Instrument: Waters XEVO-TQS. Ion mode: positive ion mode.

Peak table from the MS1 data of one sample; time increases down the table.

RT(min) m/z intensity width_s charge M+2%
11.95 250.957 3.8e5 25 - -
11.95 396.018 3.6e5 22 - -
12.01 492.934 1.1e6 16 - -
12.01 166.898 1.0e6 22 - -
12.01 395.634 5.1e5 19 - -
12.01 433.274 4.3e5 16 - -
12.01 507.592 3.6e5 44 - -
12.01 422.648 3.4e5 19 - -
12.01 466.497 3.4e5 25 - -
12.06 179.190 8.6e5 16 - -
12.06 465.857 8.3e5 89 - -
12.06 167.026 8.1e5 25 - -
12.06 180.855 4.1e5 19 - -
12.11 515.146 1.2e6 44 - -
12.11 466.113 1.1e6 13 - -
12.11 439.227 9.0e5 22 - -
12.11 167.090 8.7e5 51 - -
12.11 166.834 8.4e5 63 - -
12.11 466.049 8.2e5 120 - -
12.11 433.018 8.1e5 60 - -
12.11 508.040 6.0e5 22 - -
12.11 506.696 5.4e5 19 - -
12.11 268.946 5.4e5 38 - -
12.11 178.998 5.2e5 54 - -
12.11 191.226 4.8e5 41 - -
12.11 508.808 2.0e5 19 - -
12.16 117.665 2.0e6 25 - -
12.16 230.855 1.2e6 13 - -
12.16 148.780 9.2e5 9 - -
12.16 190.970 7.4e5 51 - -
12.16 466.433 6.0e5 57 - -
12.16 430.009 5.9e5 25 - -
12.16 279.381 5.6e5 13 - -
12.16 150.060 4.5e5 38 - -
12.22 162.161 7.1e5 32 - -
12.22 139.881 6.3e5 22 - -
12.27 492.742 1.6e6 25 - -
12.27 149.036 9.9e5 28 - -
12.27 337.188 4.4e5 35 - -
12.27 166.642 3.7e5 35 - -
12.32 148.652 1.1e6 13 - -
12.32 515.018 1.0e6 38 - -
12.32 120.162 9.3e5 63 - -
12.32 515.082 8.1e5 25 - -
12.32 180.919 8.1e5 35 - -
12.32 423.096 6.1e5 22 - -
12.32 423.224 4.4e5 70 - -
12.32 489.605 4.0e5 32 - -
12.32 423.352 3.0e5 19 - -
12.38 422.328 1.4e6 25 - -
12.38 149.228 7.9e5 25 - -
12.38 395.890 4.9e5 54 - -
12.38 431.738 4.4e5 22 - -
12.38 492.678 4.3e5 19 - -
12.38 119.137 4.1e5 38 - -
12.38 396.274 3.6e5 13 - -
12.43 231.303 9.7e5 22 - -
12.43 432.762 9.3e5 19 - -
12.43 181.111 8.7e5 57 - -
12.43 422.712 5.2e5 28 - -
12.43 119.714 5.1e5 38 - -
12.43 424.184 4.7e5 22 - -
12.43 253.261 3.6e5 32 - -
12.48 421.752 1.6e6 28 - -
12.48 492.998 1.5e6 19 - -
12.48 167.282 7.8e5 32 - -
12.48 119.265 5.8e5 35 - -
12.48 514.442 4.3e5 35 - -
12.48 507.976 3.2e5 32 - -
12.53 395.314 2.2e6 19 - -
12.53 120.226 1.1e6 22 - -
12.53 396.146 6.7e5 41 - -
12.53 190.906 5.9e5 16 - -
12.53 199.037 5.2e5 28 - -
12.53 118.817 4.0e5 28 - -
12.59 395.186 1.3e6 13 - -
12.59 268.882 1.0e6 28 - -
12.59 279.125 9.4e5 38 - -
12.59 180.663 8.0e5 44 - -
12.59 473.090 6.8e5 25 - -
12.59 178.806 6.7e5 16 - -
12.59 359.210 6.5e5 19 - -
12.59 140.201 6.4e5 16 - -
12.59 422.968 5.9e5 95 - -
12.64 269.202 8.4e5 76 - -
12.64 422.520 8.4e5 76 - -
12.64 167.026 8.3e5 47 - -
12.64 119.073 6.9e5 25 - -
12.64 268.178 5.3e5 25 - -
12.64 268.626 4.6e5 32 - -
12.69 422.328 1.5e6 16 - -
12.69 395.826 6.7e5 16 - -
12.69 161.969 6.4e5 25 - -
12.69 178.870 4.5e5 25 - -
12.69 337.060 4.3e5 38 - -
12.75 493.126 8.0e5 25 - -
12.75 167.154 7.8e5 32 - -
12.75 191.034 7.0e5 35 - -
12.80 515.210 7.5e5 19 - -
12.80 190.970 6.3e5 28 - -
12.80 139.689 5.2e5 60 - -
12.80 161.713 4.9e5 16 - -
12.85 394.674 1.3e6 16 - -
12.85 421.752 1.1e6 41 - -
12.85 148.908 8.5e5 28 - -
12.85 139.945 7.0e5 28 - -
12.85 465.793 6.7e5 13 - -
12.85 494.278 6.0e5 44 - -
12.85 350.888 3.0e5 57 - -
12.90 432.634 1.4e6 25 - -
12.90 279.253 6.4e5 152 - -
12.90 119.906 5.1e5 73 - -
12.90 422.904 5.0e5 35 - -
12.90 433.018 4.6e5 19 - -
12.96 230.855 1.3e6 35 - -
12.96 492.870 1.2e6 28 - -
12.96 394.802 1.1e6 38 - -
12.96 422.008 9.9e5 54 - -
12.96 422.584 8.5e5 28 - -
12.96 492.934 6.8e5 47 - -
13.01 279.381 9.7e5 44 - -
13.01 465.857 7.0e5 60 - -
13.01 251.085 4.9e5 16 - -
13.01 268.690 4.8e5 22 - -
13.06 148.588 6.4e5 25 - -
13.06 180.919 5.5e5 41 - -
13.06 423.032 5.2e5 32 - -
13.06 396.210 4.5e5 25 - -
13.06 165.042 4.3e5 22 - -
13.11 466.241 9.9e5 82 - -
13.11 119.970 9.6e5 13 - -
13.11 514.506 5.7e5 22 - -
13.11 493.766 4.7e5 28 - -
13.11 181.175 2.5e5 28 - -
13.17 269.138 1.5e6 25 - -
13.17 231.239 1.3e6 32 - -
13.17 432.890 9.3e5 19 - -
13.17 514.698 7.8e5 70 - -
13.17 433.146 5.5e5 25 - -
13.17 167.346 3.6e5 22 - -
13.22 149.100 1.4e6 38 - -
13.22 432.762 8.1e5 28 - -
13.22 178.806 7.5e5 19 - -
13.22 385.968 7.1e5 32 - -
13.22 230.599 6.3e5 32 - -
13.22 492.998 6.2e5 28 - -
13.22 423.288 5.9e5 25 - -
13.22 268.562 4.5e5 89 - -
13.22 119.009 2.9e5 22 - -
13.27 421.816 1.4e6 32 - -
13.27 423.224 8.7e5 22 - -
13.27 180.855 8.5e5 22 - -
13.27 190.906 4.7e5 19 - -
13.27 179.318 4.7e5 57 - -
13.27 178.614 4.5e5 38 - -
13.33 395.314 1.4e6 22 - -
13.33 422.840 6.5e5 25 - -
13.33 278.613 5.6e5 22 - -
13.33 422.712 5.3e5 38 - -
13.38 148.716 1.2e6 16 - -
13.38 493.318 7.8e5 51 - -
13.38 492.742 6.7e5 25 - -
13.38 395.890 5.8e5 28 - -
13.38 166.642 4.9e5 47 - -
13.38 478.787 4.3e5 38 - -
13.43 394.610 1.0e6 16 - -
13.43 181.111 8.0e5 19 - -
13.43 514.826 6.3e5 35 - -
13.43 514.569 6.0e5 76 - -
13.43 278.933 6.0e5 35 - -
13.43 493.382 4.6e5 66 - -
13.43 422.648 4.2e5 22 - -
13.43 192.059 3.8e5 32 - -
13.43 149.356 3.7e5 32 - -
13.48 167.154 1.1e6 16 - -
13.48 166.898 7.6e5 35 - -
13.48 252.941 4.9e5 35 - -
13.48 396.338 4.1e5 16 - -
13.54 118.433 1.3e6 73 - -
13.54 433.018 1.0e6 32 - -
13.54 139.753 9.4e5 35 - -
13.54 507.720 6.9e5 19 - -
13.54 422.776 6.3e5 57 - -
13.54 178.678 5.5e5 41 - -
13.54 146.667 4.0e5 32 - -
13.59 423.032 8.8e5 13 - -
13.59 515.274 7.8e5 44 - -
13.59 178.934 6.2e5 25 - -
13.59 119.842 3.5e5 44 - -
13.59 250.893 3.4e5 19 - -
13.64 191.226 1.6e6 16 - -
13.64 231.175 1.5e6 22 - -
13.64 120.034 1.3e6 28 - -
13.64 230.663 1.2e6 19 - -
13.64 139.881 1.1e6 28 - -
13.64 231.111 7.9e5 32 - -
13.64 465.729 5.5e5 38 - -
13.64 508.040 5.3e5 28 - -
13.64 178.742 5.0e5 25 - -
13.64 180.983 4.7e5 19 - -
